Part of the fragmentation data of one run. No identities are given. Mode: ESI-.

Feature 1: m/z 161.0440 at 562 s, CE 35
INTENSE, over 50%: 56.9944	96.9649	122.9661	140.9766. MODERATE, 15 to 50%: 121.0506. FAINT, up to 15%: 81.0441	82.0395	136.0506.

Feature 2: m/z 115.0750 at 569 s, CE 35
INTENSE, over 50%: 115.0749. MODERATE, 15 to 50%: 71.0123	71.0488. FAINT, up to 15%: 59.0124	87.0074	99.9243.

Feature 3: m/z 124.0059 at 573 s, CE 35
INTENSE, over 50%: 79.9558	124.0058. FAINT, up to 15%: 71.9730	82.0283	82.0396.

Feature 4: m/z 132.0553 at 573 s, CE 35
INTENSE, over 50%: 115.0021	115.9191. MODERATE, 15 to 50%: 71.0124. FAINT, up to 15%: 65.0129	72.9916	89.0228	106.0396	107.0348	116.0054	116.9196.

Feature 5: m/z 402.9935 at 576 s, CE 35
INTENSE, over 50%: 78.9575	158.9240. MODERATE, 15 to 50%: 111.0190. FAINT, up to 15%: 400.8381.

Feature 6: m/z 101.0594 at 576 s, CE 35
INTENSE, over 50%: 52.6311	59.0123	61.5242	74.8301.

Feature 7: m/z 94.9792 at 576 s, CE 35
INTENSE, over 50%: 76.9685. MODERATE, 15 to 50%: 94.9791.

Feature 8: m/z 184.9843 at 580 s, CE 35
INTENSE, over 50%: 78.9575	96.9681. FAINT, up to 15%: 114.9567	141.0908	166.9734	184.9844.

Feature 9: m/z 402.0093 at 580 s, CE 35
INTENSE, over 50%: 78.9575. MODERATE, 15 to 50%: 158.9240. FAINT, up to 15%: 62.9124	65.9295	81.0955	110.0341	186.2143	308.0215	383.9961	395.6578.

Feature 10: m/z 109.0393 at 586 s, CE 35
INTENSE, over 50%: 56.4481	78.6143	83.0123	85.1871	101.5250.

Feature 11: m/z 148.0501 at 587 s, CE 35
INTENSE, over 50%: 79.9558	106.0399	122.0337. MODERATE, 15 to 50%: 55.0716	62.0487.

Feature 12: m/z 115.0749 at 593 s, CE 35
INTENSE, over 50%: 115.0749. MODERATE, 15 to 50%: 71.0123	71.0487. FAINT, up to 15%: 59.0123	97.0279	99.9243.

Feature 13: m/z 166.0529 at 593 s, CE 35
INTENSE, over 50%: 166.0528. MODERATE, 15 to 50%: 79.9558. FAINT, up to 15%: 68.9942	80.9637.

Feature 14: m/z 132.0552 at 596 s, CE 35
INTENSE, over 50%: 115.0022	115.9191. MODERATE, 15 to 50%: 71.0124. FAINT, up to 15%: 65.0129	80.9636	89.0228	91.0288	106.0396	107.0235	116.9192.

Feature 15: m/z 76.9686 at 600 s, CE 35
INTENSE, over 50%: 76.9685. FAINT, up to 15%: 59.9659.

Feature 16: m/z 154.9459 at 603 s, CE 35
INTENSE, over 50%: 154.9459. FAINT, up to 15%: 76.9687	96.9587.

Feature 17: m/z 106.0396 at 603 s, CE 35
INTENSE, over 50%: 106.0395. MODERATE, 15 to 50%: 65.0130. FAINT, up to 15%: 50.8962	64.0178	77.1081	79.0287.

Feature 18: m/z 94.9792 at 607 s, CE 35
INTENSE, over 50%: 76.9685. MODERATE, 15 to 50%: 94.9791.

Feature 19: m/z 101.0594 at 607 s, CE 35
INTENSE, over 50%: 101.0593. FAINT, up to 15%: 52.0575	56.9944	60.0753	60.9918	70.0390	71.0122	73.0279.

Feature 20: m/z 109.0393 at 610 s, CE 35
INTENSE, over 50%: 68.0126	83.0121	88.0054	107.0374.

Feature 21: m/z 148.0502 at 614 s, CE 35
INTENSE, over 50%: 51.0728	67.0287	105.0343	107.0239	121.0279	124.1152	140.8230.

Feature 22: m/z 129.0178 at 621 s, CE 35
INTENSE, over 50%: 85.0280. MODERATE, 15 to 50%: 58.9924	68.9942. FAINT, up to 15%: 62.0882	65.0131	76.9176	83.0482	85.0644	86.0314	129.0174.

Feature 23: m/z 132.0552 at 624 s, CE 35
INTENSE, over 50%: 115.9191. MODERATE, 15 to 50%: 71.0124	115.0021. FAINT, up to 15%: 65.0130	80.9635	91.0285	92.0237	106.0395	107.0346	116.9194.

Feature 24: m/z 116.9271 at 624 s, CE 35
INTENSE, over 50%: 116.9269. MODERATE, 15 to 50%: 99.9243. FAINT, up to 15%: 60.9915	73.0280	100.9244.

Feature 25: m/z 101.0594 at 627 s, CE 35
INTENSE, over 50%: 50.8631	59.0124	59.8349	63.6456	91.2134	99.0036.

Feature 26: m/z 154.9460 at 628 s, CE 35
INTENSE, over 50%: 154.9459. FAINT, up to 15%: 76.9686	136.9352.

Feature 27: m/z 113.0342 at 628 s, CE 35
INTENSE, over 50%: 68.9942. MODERATE, 15 to 50%: 85.0281	113.0340. FAINT, up to 15%: 69.0241	76.9685	77.9113	79.0728	94.9791.

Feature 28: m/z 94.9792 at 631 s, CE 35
INTENSE, over 50%: 76.9685. MODERATE, 15 to 50%: 94.9791. FAINT, up to 15%: 77.9680.

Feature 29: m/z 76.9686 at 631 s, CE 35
INTENSE, over 50%: 76.9685. FAINT, up to 15%: 59.9660.

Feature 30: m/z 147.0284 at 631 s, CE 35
INTENSE, over 50%: 85.0279	87.0071	147.0281. MODERATE, 15 to 50%: 65.0131	129.0176. FAINT, up to 15%: 59.0124	75.0072	103.0383	106.0395	121.0388.

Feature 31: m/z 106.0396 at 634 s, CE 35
INTENSE, over 50%: 106.0395. MODERATE, 15 to 50%: 65.0130. FAINT, up to 15%: 56.0190	64.0178	79.0287	89.8643	93.9397.

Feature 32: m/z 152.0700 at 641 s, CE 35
INTENSE, over 50%: 79.9558	80.9636	106.9797	122.0354	152.0702. MODERATE, 15 to 50%: 60.9360	110.9827.

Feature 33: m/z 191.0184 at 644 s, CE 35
INTENSE, over 50%: 87.0072	111.0073. MODERATE, 15 to 50%: 85.0280. FAINT, up to 15%: 57.0333	88.0105	112.0105	129.0178	130.9973	173.0078	191.0182.

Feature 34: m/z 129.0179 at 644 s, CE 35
INTENSE, over 50%: 58.9924	68.9943	85.0280. FAINT, up to 15%: 65.0130	85.0645	86.0309	111.0433	115.0589	129.0179.

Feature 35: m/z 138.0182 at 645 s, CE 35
INTENSE, over 50%: 78.9575. FAINT, up to 15%: 52.9297	56.8950	56.9943	65.0717	65.8872	73.0280	107.9283.

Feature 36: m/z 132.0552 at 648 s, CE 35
INTENSE, over 50%: 115.9191. MODERATE, 15 to 50%: 115.0021. FAINT, up to 15%: 65.0130	71.0122	80.9639	91.0284	92.0321	106.0395	107.0345	116.9194.

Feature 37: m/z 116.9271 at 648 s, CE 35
INTENSE, over 50%: 116.9270. MODERATE, 15 to 50%: 99.9243. FAINT, up to 15%: 73.0280	100.9243.

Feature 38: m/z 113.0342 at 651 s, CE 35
INTENSE, over 50%: 68.9942. MODERATE, 15 to 50%: 94.9791	113.0337. FAINT, up to 15%: 56.0521	69.0330	85.0280.

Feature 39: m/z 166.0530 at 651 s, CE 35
INTENSE, over 50%: 166.0529. MODERATE, 15 to 50%: 79.9558. FAINT, up to 15%: 68.9942	80.9636.

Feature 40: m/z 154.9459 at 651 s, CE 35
INTENSE, over 50%: 154.9460. FAINT, up to 15%: 71.0123	76.9687	111.0074	136.9354.

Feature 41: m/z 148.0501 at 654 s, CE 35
INTENSE, over 50%: 67.0288	81.0444	106.0397	121.0277.

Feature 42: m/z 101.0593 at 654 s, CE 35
INTENSE, over 50%: 51.3411	53.2896	53.7307	57.0868	62.4736	68.7038	91.7301.

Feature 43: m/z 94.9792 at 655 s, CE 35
INTENSE, over 50%: 76.9685. MODERATE, 15 to 50%: 94.9791.

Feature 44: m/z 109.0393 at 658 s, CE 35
INTENSE, over 50%: 67.0174	83.0122. MODERATE, 15 to 50%: 68.0126	69.0689	71.0122	81.0333	83.0488	87.9952.

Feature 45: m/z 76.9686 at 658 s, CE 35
INTENSE, over 50%: 76.9685. FAINT, up to 15%: 59.9657.

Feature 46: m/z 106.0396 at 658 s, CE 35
INTENSE, over 50%: 106.0395. MODERATE, 15 to 50%: 65.0130. FAINT, up to 15%: 64.0178	79.0288.

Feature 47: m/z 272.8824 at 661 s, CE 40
INTENSE, over 50%: 116.9270. FAINT, up to 15%: 99.9243	236.8605	254.8722	272.8823.

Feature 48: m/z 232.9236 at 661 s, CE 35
INTENSE, over 50%: 214.9122	232.9235. FAINT, up to 15%: 216.2534	221.2026.

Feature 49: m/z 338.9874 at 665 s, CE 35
INTENSE, over 50%: 96.9681. MODERATE, 15 to 50%: 78.9575. FAINT, up to 15%: 138.9788	150.9787	158.9242	168.9891	176.9342	241.0105	254.9053	320.8557.

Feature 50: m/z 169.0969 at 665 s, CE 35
INTENSE, over 50%: 169.0969. FAINT, up to 15%: 50.0466	63.0899	71.0123	78.9575	96.9679	97.9023	125.0957.

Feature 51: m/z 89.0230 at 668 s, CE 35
INTENSE, over 50%: 89.0229. FAINT, up to 15%: 51.2424	59.3976	60.3948	64.8384	71.0124	81.2239.

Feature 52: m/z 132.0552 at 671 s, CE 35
INTENSE, over 50%: 115.9191. MODERATE, 15 to 50%: 115.0023. FAINT, up to 15%: 65.0129	68.9942	71.0122	91.0285	92.0238	106.0395	107.0344	116.9197.

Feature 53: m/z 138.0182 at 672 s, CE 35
INTENSE, over 50%: 78.9575. FAINT, up to 15%: 56.9944	60.9916	73.0279	112.0500.

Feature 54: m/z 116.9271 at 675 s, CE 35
INTENSE, over 50%: 116.9269. MODERATE, 15 to 50%: 99.9243. FAINT, up to 15%: 73.0279	100.9243.

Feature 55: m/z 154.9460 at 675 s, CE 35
INTENSE, over 50%: 154.9460. FAINT, up to 15%: 76.9687	136.9351.

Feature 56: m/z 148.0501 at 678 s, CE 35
INTENSE, over 50%: 67.0287	79.9559	106.0392	107.0232	109.0388	121.0283	123.0186. MODERATE, 15 to 50%: 81.0443.

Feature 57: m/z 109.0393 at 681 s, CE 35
INTENSE, over 50%: 67.0173	68.0127	83.0123. MODERATE, 15 to 50%: 57.9410	82.0735.

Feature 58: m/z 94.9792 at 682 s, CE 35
INTENSE, over 50%: 76.9685. MODERATE, 15 to 50%: 94.9791.

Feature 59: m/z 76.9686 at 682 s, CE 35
INTENSE, over 50%: 76.9685. FAINT, up to 15%: 59.9658.

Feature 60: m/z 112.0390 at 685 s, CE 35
INTENSE, over 50%: 68.9942. MODERATE, 15 to 50%: 85.0280	94.9791. FAINT, up to 15%: 65.9137	73.8979.

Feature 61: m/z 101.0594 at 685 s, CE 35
INTENSE, over 50%: 54.6406	59.8265	60.2826	64.9454	65.0719	65.2229	75.6528	90.8906.

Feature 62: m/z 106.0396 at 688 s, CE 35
INTENSE, over 50%: 106.0395. MODERATE, 15 to 50%: 65.0130. FAINT, up to 15%: 64.0178	73.9964	79.0286.

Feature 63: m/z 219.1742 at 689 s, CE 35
INTENSE, over 50%: 219.1742. FAINT, up to 15%: 78.9576	82.0223.

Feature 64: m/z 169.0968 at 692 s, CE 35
INTENSE, over 50%: 169.0969. MODERATE, 15 to 50%: 78.9575. FAINT, up to 15%: 58.9274	71.0125	96.9680	115.9793	116.9868	125.0953	140.0699	164.8541.

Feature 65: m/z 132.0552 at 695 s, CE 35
INTENSE, over 50%: 115.9191. MODERATE, 15 to 50%: 115.0021. FAINT, up to 15%: 65.0129	71.0122	72.9917	91.0285	106.0396	107.0233	107.0346	116.9194.

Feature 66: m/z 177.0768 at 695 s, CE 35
INTENSE, over 50%: 56.9944	90.1047	122.9664	140.9760	156.9196.

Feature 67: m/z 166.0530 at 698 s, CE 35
INTENSE, over 50%: 166.0529. MODERATE, 15 to 50%: 79.9558. FAINT, up to 15%: 68.9942	80.9637.

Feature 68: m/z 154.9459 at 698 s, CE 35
INTENSE, over 50%: 154.9460. FAINT, up to 15%: 76.9686.

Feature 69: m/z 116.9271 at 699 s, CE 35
INTENSE, over 50%: 116.9270. MODERATE, 15 to 50%: 99.9243. FAINT, up to 15%: 60.9916	73.0281	100.9244.

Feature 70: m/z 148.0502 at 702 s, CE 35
INTENSE, over 50%: 79.9557	106.0396. MODERATE, 15 to 50%: 60.9319	108.0554	121.0280.

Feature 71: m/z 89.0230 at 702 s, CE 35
INTENSE, over 50%: 89.0229. FAINT, up to 15%: 70.0333	71.0125	84.0601.

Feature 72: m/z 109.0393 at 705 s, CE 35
INTENSE, over 50%: 67.0173	68.0127	98.9956.

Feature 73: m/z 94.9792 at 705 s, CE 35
INTENSE, over 50%: 76.9685. MODERATE, 15 to 50%: 94.9791.

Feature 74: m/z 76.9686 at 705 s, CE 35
INTENSE, over 50%: 76.9685. FAINT, up to 15%: 59.9657.

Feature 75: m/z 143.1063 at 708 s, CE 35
INTENSE, over 50%: 143.1062. FAINT, up to 15%: 92.9010	99.0435	99.0801	99.9242.

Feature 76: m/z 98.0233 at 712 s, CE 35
INTENSE, over 50%: 98.0233. FAINT, up to 15%: 58.9970	66.8989	68.9941	70.0285	79.9720.

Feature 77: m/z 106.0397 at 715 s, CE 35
INTENSE, over 50%: 106.0396. MODERATE, 15 to 50%: 65.0131. FAINT, up to 15%: 64.0179	65.9971	66.0080	79.0289.

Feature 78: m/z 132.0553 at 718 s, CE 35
INTENSE, over 50%: 115.9191. MODERATE, 15 to 50%: 115.0020. FAINT, up to 15%: 65.0130	71.0123	80.9636	91.0286	92.0240	92.0321	106.0394	107.0237.

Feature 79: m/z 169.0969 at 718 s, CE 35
INTENSE, over 50%: 169.0971. FAINT, up to 15%: 71.0123	82.0284	88.0197	125.0955	151.8782	164.8892.

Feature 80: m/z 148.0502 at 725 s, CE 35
INTENSE, over 50%: 65.9972	106.0396	122.0224. MODERATE, 15 to 50%: 108.0551	121.0279.

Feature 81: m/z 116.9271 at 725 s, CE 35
INTENSE, over 50%: 116.9270. MODERATE, 15 to 50%: 99.9243. FAINT, up to 15%: 73.0280	100.9244.

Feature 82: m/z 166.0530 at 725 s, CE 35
INTENSE, over 50%: 166.0529. MODERATE, 15 to 50%: 79.9558. FAINT, up to 15%: 68.9942	80.9636.

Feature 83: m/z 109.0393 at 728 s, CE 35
INTENSE, over 50%: 68.0126	83.0122	99.0424. MODERATE, 15 to 50%: 66.0409.

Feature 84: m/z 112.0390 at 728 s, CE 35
INTENSE, over 50%: 68.9942. MODERATE, 15 to 50%: 76.9684	94.9790. FAINT, up to 15%: 71.0237	72.0077	85.0278.

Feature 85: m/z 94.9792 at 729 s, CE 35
INTENSE, over 50%: 76.9685. MODERATE, 15 to 50%: 94.9791. FAINT, up to 15%: 77.9681.

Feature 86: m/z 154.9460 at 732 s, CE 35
INTENSE, over 50%: 154.9460. FAINT, up to 15%: 76.9683	136.9353.

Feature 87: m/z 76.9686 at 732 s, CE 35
INTENSE, over 50%: 76.9686. FAINT, up to 15%: 59.9659.

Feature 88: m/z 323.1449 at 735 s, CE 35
INTENSE, over 50%: 89.0229	101.0229	143.0810. MODERATE, 15 to 50%: 59.0124	71.0124	113.0227	119.0336	323.1447. FAINT, up to 15%: 72.9917	296.9059.

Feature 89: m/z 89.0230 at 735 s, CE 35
INTENSE, over 50%: 89.0229. FAINT, up to 15%: 71.0123	82.8684	87.0180.

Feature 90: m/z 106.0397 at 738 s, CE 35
INTENSE, over 50%: 106.0395. MODERATE, 15 to 50%: 65.0131. FAINT, up to 15%: 64.0178	79.0286.

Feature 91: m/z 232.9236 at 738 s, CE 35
INTENSE, over 50%: 214.9121	232.9235.

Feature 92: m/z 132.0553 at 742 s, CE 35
INTENSE, over 50%: 115.9191. MODERATE, 15 to 50%: 115.0020. FAINT, up to 15%: 65.0129	68.9943	71.0123	80.9636	91.0288	92.0240	106.0394	116.9194.

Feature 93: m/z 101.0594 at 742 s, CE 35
INTENSE, over 50%: 101.0592. FAINT, up to 15%: 56.9944	60.9916.

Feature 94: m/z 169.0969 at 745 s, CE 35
INTENSE, over 50%: 169.0970. FAINT, up to 15%: 71.0124	125.0957	142.0395	149.1288.

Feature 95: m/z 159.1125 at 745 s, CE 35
INTENSE, over 50%: 159.1124. MODERATE, 15 to 50%: 78.9575. FAINT, up to 15%: 65.0131	106.0395	109.9495	113.0593	115.0751	118.9405	132.0556	133.0397.

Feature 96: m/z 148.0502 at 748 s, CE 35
INTENSE, over 50%: 65.0132	106.0392	121.0280. MODERATE, 15 to 50%: 67.0285	79.9558	81.0444	108.0552	122.0343.

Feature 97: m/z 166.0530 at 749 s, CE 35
INTENSE, over 50%: 166.0528. MODERATE, 15 to 50%: 79.9558. FAINT, up to 15%: 68.9944	80.9636.

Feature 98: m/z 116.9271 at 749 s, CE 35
INTENSE, over 50%: 116.9269. MODERATE, 15 to 50%: 99.9242. FAINT, up to 15%: 60.9917	73.0279	90.0083	100.9245.

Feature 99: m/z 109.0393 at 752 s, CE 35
INTENSE, over 50%: 67.0170	68.0125	83.0122. MODERATE, 15 to 50%: 56.0466	67.0285	92.9931.

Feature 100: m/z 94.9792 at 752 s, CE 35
INTENSE, over 50%: 76.9685. MODERATE, 15 to 50%: 94.9791.

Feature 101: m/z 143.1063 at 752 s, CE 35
INTENSE, over 50%: 143.1062. FAINT, up to 15%: 63.0950	78.9985	99.0436	99.9246	110.9379.

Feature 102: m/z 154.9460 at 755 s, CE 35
INTENSE, over 50%: 154.9460. FAINT, up to 15%: 76.9687	136.9354.

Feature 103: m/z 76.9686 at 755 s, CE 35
INTENSE, over 50%: 76.9685. FAINT, up to 15%: 59.9659.

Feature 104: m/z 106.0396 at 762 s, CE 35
INTENSE, over 50%: 106.0395. MODERATE, 15 to 50%: 65.0130. FAINT, up to 15%: 64.0179	79.0287.

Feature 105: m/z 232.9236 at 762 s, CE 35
INTENSE, over 50%: 214.9120	232.9234. FAINT, up to 15%: 215.9127.

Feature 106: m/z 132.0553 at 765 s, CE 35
INTENSE, over 50%: 115.9191. MODERATE, 15 to 50%: 65.0130	115.0021. FAINT, up to 15%: 71.0123	80.9638	91.0286	92.0241	106.0395	107.0348	116.9196.

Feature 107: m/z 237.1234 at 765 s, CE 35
INTENSE, over 50%: 237.1236. MODERATE, 15 to 50%: 193.1333. FAINT, up to 15%: 150.8717	218.9097.

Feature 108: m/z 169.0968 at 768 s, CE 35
INTENSE, over 50%: 169.0968. FAINT, up to 15%: 68.9579	68.9784	71.0122	125.0959	142.0387.

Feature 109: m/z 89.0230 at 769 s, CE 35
INTENSE, over 50%: 89.0229. FAINT, up to 15%: 55.6579	65.7443	69.1062	71.0125	76.5530	82.7646.

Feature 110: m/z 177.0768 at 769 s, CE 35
INTENSE, over 50%: 82.0395	87.0069	99.0066	107.0330	140.9758	156.9193. MODERATE, 15 to 50%: 89.9493	122.9659.

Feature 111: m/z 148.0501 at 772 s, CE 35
INTENSE, over 50%: 67.0288	106.0395	107.0238	107.0357	108.0555	121.0276. MODERATE, 15 to 50%: 55.0282	65.0131	97.1365.

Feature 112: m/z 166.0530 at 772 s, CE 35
INTENSE, over 50%: 166.0529. MODERATE, 15 to 50%: 79.9559. FAINT, up to 15%: 68.9942	80.9637.

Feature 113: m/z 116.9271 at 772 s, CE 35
INTENSE, over 50%: 116.9270. MODERATE, 15 to 50%: 99.9243. FAINT, up to 15%: 60.9916	73.0279	90.0083	94.9916	100.9244.

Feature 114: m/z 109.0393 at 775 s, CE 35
INTENSE, over 50%: 68.0127	81.8703	83.0125	97.5691.

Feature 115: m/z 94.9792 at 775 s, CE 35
INTENSE, over 50%: 76.9686. MODERATE, 15 to 50%: 94.9791.

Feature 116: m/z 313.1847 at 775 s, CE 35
INTENSE, over 50%: 145.0966.

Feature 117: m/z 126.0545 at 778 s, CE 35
INTENSE, over 50%: 58.9924	68.9943. MODERATE, 15 to 50%: 79.9558	82.0285	85.0277	122.9639. FAINT, up to 15%: 78.0463	85.0640	112.9038.

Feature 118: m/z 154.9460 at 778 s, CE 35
INTENSE, over 50%: 154.9460. FAINT, up to 15%: 76.9685	136.9349	136.9474.

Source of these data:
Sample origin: Mus musculus
Instrument: Thermo Q Exactive Orbitrap
Genotype: Akita (diabetic dam)
Material: placenta
Method: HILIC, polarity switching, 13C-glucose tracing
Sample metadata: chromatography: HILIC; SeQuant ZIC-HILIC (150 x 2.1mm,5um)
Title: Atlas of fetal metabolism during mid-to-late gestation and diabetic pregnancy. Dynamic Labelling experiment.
